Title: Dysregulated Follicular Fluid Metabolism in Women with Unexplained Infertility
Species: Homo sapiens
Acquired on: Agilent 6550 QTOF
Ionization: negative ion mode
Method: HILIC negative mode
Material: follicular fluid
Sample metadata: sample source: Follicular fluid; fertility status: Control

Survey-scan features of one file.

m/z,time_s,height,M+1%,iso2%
220.9853,337,3.7e2,-,-
192.9903,338,5.4e2,-,-
256.8224,338,5.2e2,-,-
166.9243,338,5.0e2,-,-
193.0561,338,3.2e2,-,-
141.8678,340,4.2e2,-,-
192.9867,341,5.2e2,-,-
121.0291,341,4.6e2,-,-
230.9884,341,3.3e2,-,-
247.0009,341,2.8e2,-,-
181.8373,342,8.6e2,-,-
294.0832,343,4.5e2,-,-
116.9954,345,4.9e2,-,-
222.8411,345,4.2e2,-,-
431.0990,345,3.5e2,-,-
309.1200,346,4.1e2,-,-
171.0190,346,4.0e2,-,-
115.0392,347,3.6e2,-,-
177.0930,347,2.7e2,-,-
129.0558,349,3.9e2,-,-
180.9895,350,4.6e2,-,-
178.9739,352,7.2e2,-,-
177.8441,352,6.1e2,-,-
118.0289,353,9.6e2,-,-
215.0099,353,3.9e2,-,-
265.8486,354,5.3e2,-,-
176.0421,354,4.6e2,-,-
166.9223,354,4.2e2,-,-
137.0248,355,4.4e2,-,-
174.0415,356,6.1e2,-,-
204.0669,356,3.3e2,-,-
209.8330,357,4.1e2,-,-
230.9876,358,3.9e2,-,-
373.9041,358,3.7e2,-,-
258.8152,359,5.0e2,-,-
237.0914,359,4.7e2,-,-
177.8407,359,4.6e2,-,-
178.9784,360,9.2e2,-,-
263.8516,361,8.7e2,-,-
265.8487,361,7.8e2,-,-
